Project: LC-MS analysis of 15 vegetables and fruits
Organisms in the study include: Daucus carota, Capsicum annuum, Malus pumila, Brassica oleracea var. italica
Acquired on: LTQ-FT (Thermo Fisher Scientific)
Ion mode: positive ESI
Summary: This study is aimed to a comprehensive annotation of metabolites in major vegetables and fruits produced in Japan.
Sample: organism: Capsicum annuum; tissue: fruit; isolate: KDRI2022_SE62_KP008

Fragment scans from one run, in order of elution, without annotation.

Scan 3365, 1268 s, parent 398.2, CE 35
131.8 ... 10000,
132.9 ... 227,
135.0 ... 153,
249.2 ... 228,
308.0 ... 726,
360.3 ... 296,
362.0 ... 201,
379.4 ... 263,
380.1 ... 1929,
381.3 ... 244

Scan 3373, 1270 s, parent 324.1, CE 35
132.0 ... 1328,
212.1 ... 300,
268.1 ... 10000

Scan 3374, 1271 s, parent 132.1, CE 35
85.9 ... 10000

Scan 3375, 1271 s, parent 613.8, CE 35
269.7 ... 589,
355.1 ... 7134,
356.2 ... 880,
409.0 ... 1763,
484.2 ... 10000,
485.1 ... 2047,
509.1 ... 543,
569.2 ... 1912,
595.1 ... 2208,
596.2 ... 2715

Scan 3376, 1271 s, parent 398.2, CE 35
131.9 ... 10000,
205.9 ... 168,
261.3 ... 201,
266.9 ... 318,
308.1 ... 347,
337.5 ... 515,
362.9 ... 184,
380.1 ... 1718,
381.2 ... 261,
397.8 ... 226

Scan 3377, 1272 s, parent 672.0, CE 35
255.1 ... 5630,
338.3 ... 4473,
480.2 ... 10000,
481.1 ... 5537,
513.4 ... 7114,
540.2 ... 5068,
612.9 ... 8887,
643.2 ... 4683,
653.8 ... 9390,
655.1 ... 4707

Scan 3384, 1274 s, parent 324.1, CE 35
132.0 ... 1399,
212.1 ... 309,
268.1 ... 10000

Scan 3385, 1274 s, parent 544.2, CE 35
188.9 ... 222,
206.8 ... 216,
255.1 ... 198,
359.0 ... 1656,
376.8 ... 1783,
394.4 ... 381,
395.0 ... 2043,
412.9 ... 10000,
415.1 ... 158,
526.0 ... 294

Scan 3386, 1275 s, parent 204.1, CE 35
95.8 ... 1604,
113.9 ... 4790,
125.9 ... 4719,
138.0 ... 1995,
143.9 ... 1443,
150.0 ... 685,
156.0 ... 2013,
163.0 ... 1007,
167.9 ... 10000,
186.0 ... 5659

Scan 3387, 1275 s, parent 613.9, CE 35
355.1 ... 7734,
356.0 ... 835,
409.2 ... 431,
466.1 ... 552,
484.1 ... 10000,
485.2 ... 1615,
569.3 ... 861,
570.5 ... 157,
595.1 ... 1903,
596.2 ... 482

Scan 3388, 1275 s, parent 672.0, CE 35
325.3 ... 3462,
330.1 ... 6440,
455.3 ... 8467,
479.9 ... 10000,
481.4 ... 6333,
490.9 ... 3967,
540.9 ... 5830,
567.3 ... 4504,
591.5 ... 4197,
654.1 ... 3943

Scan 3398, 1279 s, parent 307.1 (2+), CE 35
129.8 ... 8569,
242.6 ... 3408,
269.6 ... 2644,
275.6 ... 4033,
298.5 ... 7852,
299.2 ... 1260,
355.1 ... 10000,
409.1 ... 1569,
484.1 ... 6392,
538.2 ... 1328

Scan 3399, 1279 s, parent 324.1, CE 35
132.0 ... 966,
212.1 ... 352,
268.1 ... 10000

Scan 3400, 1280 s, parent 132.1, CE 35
85.9 ... 10000

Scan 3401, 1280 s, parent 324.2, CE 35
131.9 ... 1108,
212.1 ... 297,
268.1 ... 10000

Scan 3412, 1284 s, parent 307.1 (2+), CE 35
129.9 ... 8882,
242.5 ... 2715,
269.6 ... 4109,
275.6 ... 5420,
298.6 ... 10000,
355.1 ... 9697,
409.2 ... 1153,
484.1 ... 5713,
485.1 ... 941,
538.2 ... 1515

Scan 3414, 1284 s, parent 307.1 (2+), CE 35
129.9 ... 9604,
242.7 ... 3462,
269.7 ... 3782,
275.6 ... 4785,
298.6 ... 8525,
355.1 ... 10000,
356.1 ... 1315,
484.1 ... 6475,
485.1 ... 1175,
538.2 ... 1626

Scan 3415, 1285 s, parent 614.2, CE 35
355.2 ... 5142,
356.1 ... 5449,
410.3 ... 251,
466.2 ... 332,
467.2 ... 455,
484.2 ... 3503,
485.1 ... 10000,
539.2 ... 267,
595.6 ... 277,
596.2 ... 2413

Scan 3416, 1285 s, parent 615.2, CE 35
355.0 ... 1323,
356.1 ... 1521,
357.1 ... 6470,
411.1 ... 328,
468.1 ... 714,
484.2 ... 545,
485.3 ... 1436,
486.1 ... 10000,
540.3 ... 409,
597.3 ... 2637

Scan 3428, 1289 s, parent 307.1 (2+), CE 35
130.0 ... 8975,
242.5 ... 2932,
269.6 ... 3726,
275.6 ... 5259,
298.5 ... 7671,
299.2 ... 876,
355.1 ... 10000,
409.1 ... 1268,
484.1 ... 6577,
538.2 ... 1361

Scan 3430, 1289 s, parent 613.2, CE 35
355.2 ... 5488,
356.1 ... 5854,
409.1 ... 207,
410.2 ... 397,
466.1 ... 237,
467.2 ... 514,
484.2 ... 3540,
485.1 ... 10000,
539.3 ... 214,
596.1 ... 2549

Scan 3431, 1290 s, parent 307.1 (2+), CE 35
129.9 ... 9336,
242.6 ... 3171,
269.7 ... 3269,
275.6 ... 5103,
298.6 ... 9131,
355.0 ... 10000,
356.1 ... 977,
409.1 ... 1296,
484.1 ... 6235,
538.1 ... 1532

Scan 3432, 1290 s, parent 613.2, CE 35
355.1 ... 1567,
356.1 ... 1954,
357.1 ... 7100,
468.2 ... 548,
484.1 ... 1285,
485.2 ... 2988,
486.1 ... 10000,
540.0 ... 399,
596.6 ... 726,
597.3 ... 1963

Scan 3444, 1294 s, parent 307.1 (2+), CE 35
129.9 ... 9248,
242.6 ... 3311,
269.7 ... 3896,
275.6 ... 6030,
298.6 ... 10000,
355.1 ... 8784,
356.1 ... 1149,
484.1 ... 5630,
485.1 ... 1240,
538.1 ... 1315

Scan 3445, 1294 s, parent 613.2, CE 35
355.2 ... 5591,
356.1 ... 5522,
409.1 ... 172,
410.2 ... 375,
466.1 ... 228,
467.2 ... 631,
484.1 ... 3486,
485.1 ... 10000,
539.3 ... 370,
596.1 ... 2891

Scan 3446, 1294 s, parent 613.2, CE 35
355.2 ... 1987,
356.1 ... 1865,
357.1 ... 7109,
411.1 ... 490,
468.1 ... 617,
484.1 ... 1431,
485.1 ... 3379,
486.1 ... 10000,
596.2 ... 767,
597.2 ... 2517

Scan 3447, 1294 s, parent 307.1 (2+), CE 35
129.9 ... 7969,
242.9 ... 2207,
270.2 ... 3613,
276.2 ... 5723,
299.2 ... 10000,
355.0 ... 3499,
356.0 ... 4441,
357.1 ... 2563,
485.2 ... 3872,
486.2 ... 2161

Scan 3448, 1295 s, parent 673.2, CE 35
323.3 ... 1934,
364.2 ... 2388,
400.1 ... 3159,
440.9 ... 5796,
497.4 ... 2529,
543.7 ... 5864,
544.4 ... 10000,
598.2 ... 5693,
626.5 ... 2235,
655.5 ... 2007

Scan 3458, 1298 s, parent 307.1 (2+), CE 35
129.9 ... 9214,
243.2 ... 3689,
270.0 ... 3469,
276.0 ... 3599,
276.6 ... 2585,
299.2 ... 10000,
355.1 ... 4246,
356.1 ... 4919,
357.1 ... 3228,
485.1 ... 5234

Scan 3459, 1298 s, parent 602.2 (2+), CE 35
231.0 ... 587,
248.9 ... 2009,
266.5 ... 179,
355.1 ... 1693,
393.0 ... 1268,
410.8 ... 1556,
428.7 ... 387,
466.0 ... 404,
484.1 ... 2189,
613.2 ... 10000

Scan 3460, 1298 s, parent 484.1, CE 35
355.1 ... 10000,
409.2 ... 493,
466.2 ... 268

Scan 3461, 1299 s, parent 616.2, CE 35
355.1 ... 484,
356.0 ... 1360,
357.1 ... 4890,
358.1 ... 5576,
469.2 ... 681,
485.3 ... 715,
486.2 ... 3000,
487.1 ... 10000,
541.2 ... 558,
598.2 ... 2585

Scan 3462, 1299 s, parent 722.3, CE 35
230.9 ... 1735,
248.9 ... 10000,
356.9 ... 817,
374.9 ... 2008,
392.4 ... 1774,
393.0 ... 8032,
410.0 ... 1241,
410.9 ... 7197,
428.8 ... 684,
557.3 ... 540

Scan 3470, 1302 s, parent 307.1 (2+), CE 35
129.9 ... 8506,
243.1 ... 2708,
270.3 ... 4026,
276.2 ... 4973,
299.2 ... 10000,
355.1 ... 3137,
356.0 ... 4722,
357.1 ... 2744,
485.1 ... 3613,
486.1 ... 2050

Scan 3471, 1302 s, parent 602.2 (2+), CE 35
231.1 ... 738,
249.0 ... 1278,
355.0 ... 2600,
374.7 ... 355,
392.9 ... 1067,
410.9 ... 1841,
428.6 ... 599,
466.2 ... 335,
484.1 ... 1741,
613.1 ... 10000

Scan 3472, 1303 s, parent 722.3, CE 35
230.9 ... 4014,
249.0 ... 9863,
357.2 ... 1310,
374.6 ... 2156,
375.3 ... 1190,
392.4 ... 619,
393.0 ... 10000,
410.4 ... 1971,
411.0 ... 6064,
428.9 ... 954

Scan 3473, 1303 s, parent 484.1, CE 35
210.9 ... 106,
337.1 ... 123,
355.1 ... 10000,
409.1 ... 356,
466.1 ... 310

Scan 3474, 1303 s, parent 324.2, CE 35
132.1 ... 115,
212.1 ... 306,
268.1 ... 10000

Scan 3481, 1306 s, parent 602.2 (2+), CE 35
231.0 ... 938,
248.9 ... 2194,
266.8 ... 250,
355.1 ... 2128,
392.9 ... 998,
410.9 ... 1862,
428.5 ... 337,
466.2 ... 446,
484.2 ... 1366,
613.1 ... 10000

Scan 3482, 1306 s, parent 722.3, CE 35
230.9 ... 5308,
248.8 ... 10000,
266.9 ... 1511,
356.8 ... 981,
375.0 ... 1565,
392.3 ... 2223,
393.0 ... 8633,
410.4 ... 3032,
411.0 ... 8818,
703.9 ... 1055

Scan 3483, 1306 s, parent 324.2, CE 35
131.9 ... 166,
212.1 ... 399,
268.1 ... 10000

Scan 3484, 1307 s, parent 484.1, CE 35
355.2 ... 10000,
409.2 ... 305,
466.2 ... 179

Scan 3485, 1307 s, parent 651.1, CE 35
294.2 ... 213,
307.7 ... 184,
378.2 ... 1086,
393.1 ... 1704,
504.0 ... 1093,
522.1 ... 10000,
558.2 ... 370,
576.1 ... 331,
614.1 ... 359,
633.2 ... 3613

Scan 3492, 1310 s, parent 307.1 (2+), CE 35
130.0 ... 9907,
242.5 ... 3079,
269.6 ... 4270,
275.6 ... 3752,
298.6 ... 9819,
355.1 ... 10000,
409.1 ... 1692,
484.1 ... 6201,
485.2 ... 974,
538.2 ... 1650

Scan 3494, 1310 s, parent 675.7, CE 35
347.2 ... 2571,
470.3 ... 2319,
482.9 ... 10000,
508.9 ... 5332,
528.9 ... 2568,
544.8 ... 3154,
579.1 ... 2328,
629.8 ... 2651,
632.6 ... 3225,
657.6 ... 9585

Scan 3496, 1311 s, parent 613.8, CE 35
355.1 ... 6860,
356.2 ... 532,
409.2 ... 265,
466.1 ... 455,
484.1 ... 10000,
485.2 ... 884,
538.2 ... 168,
569.2 ... 396,
595.2 ... 1901,
596.2 ... 300

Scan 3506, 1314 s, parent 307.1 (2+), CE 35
129.9 ... 8706,
242.6 ... 3245,
269.7 ... 3074,
275.5 ... 3748,
298.5 ... 8779,
299.2 ... 997,
355.1 ... 10000,
409.2 ... 1288,
484.1 ... 5884,
538.2 ... 1588

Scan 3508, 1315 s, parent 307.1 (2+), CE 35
129.9 ... 10000,
242.6 ... 2830,
269.6 ... 4250,
275.7 ... 4873,
298.6 ... 8857,
355.1 ... 9575,
409.2 ... 1342,
484.1 ... 6973,
485.1 ... 1112,
538.2 ... 1293

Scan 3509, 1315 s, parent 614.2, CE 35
355.1 ... 5151,
356.1 ... 5737,
409.7 ... 221,
467.3 ... 831,
484.2 ... 4663,
485.1 ... 10000,
539.2 ... 412,
570.3 ... 830,
595.2 ... 223,
596.2 ... 2793

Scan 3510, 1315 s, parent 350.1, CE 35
131.9 ... 10000,
209.0 ... 192,
304.7 ... 109,
332.1 ... 185

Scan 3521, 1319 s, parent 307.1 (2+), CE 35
130.0 ... 9331,
242.7 ... 3027,
269.6 ... 3242,
275.6 ... 5376,
298.6 ... 9512,
299.2 ... 1191,
355.1 ... 10000,
409.1 ... 1263,
484.1 ... 6826,
538.2 ... 1639

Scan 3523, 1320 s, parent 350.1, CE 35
131.9 ... 10000,
209.1 ... 141,
332.1 ... 110

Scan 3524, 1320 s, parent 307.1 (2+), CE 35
129.9 ... 10000,
242.7 ... 3035,
269.7 ... 3213,
275.7 ... 6089,
298.6 ... 9331,
355.1 ... 9272,
356.1 ... 1649,
409.0 ... 1226,
484.1 ... 6274,
538.2 ... 1287

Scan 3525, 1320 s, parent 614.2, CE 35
355.1 ... 5298,
356.2 ... 6079,
410.2 ... 210,
466.2 ... 241,
467.2 ... 723,
484.1 ... 3130,
485.2 ... 10000,
539.3 ... 546,
570.3 ... 714,
596.3 ... 2377

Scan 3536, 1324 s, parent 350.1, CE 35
132.0 ... 10000,
332.3 ... 122

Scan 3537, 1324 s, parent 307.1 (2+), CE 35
129.9 ... 9971,
242.5 ... 3149,
269.6 ... 2739,
275.6 ... 5464,
298.6 ... 9648,
355.1 ... 10000,
356.1 ... 1202,
409.2 ... 1281,
484.1 ... 6675,
538.2 ... 1451

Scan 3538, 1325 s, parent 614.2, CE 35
355.2 ... 4851,
356.2 ... 5303,
409.5 ... 212,
410.2 ... 269,
466.0 ... 240,
467.2 ... 601,
484.2 ... 2925,
485.1 ... 10000,
570.3 ... 723,
596.2 ... 2939

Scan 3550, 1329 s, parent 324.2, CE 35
132.0 ... 170,
212.1 ... 294,
268.1 ... 10000

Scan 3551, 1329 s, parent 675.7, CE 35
325.1 ... 4155,
378.8 ... 3953,
402.2 ... 6104,
425.4 ... 4062,
443.2 ... 4338,
483.1 ... 10000,
546.0 ... 5771,
573.1 ... 4177,
647.4 ... 4102,
658.3 ... 4048

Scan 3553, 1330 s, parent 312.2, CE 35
132.0 ... 10000,
181.0 ... 781,
270.2 ... 1100,
271.0 ... 932,
279.7 ... 768,
284.2 ... 611,
293.9 ... 3638,
294.6 ... 618,
297.4 ... 696,
299.9 ... 679
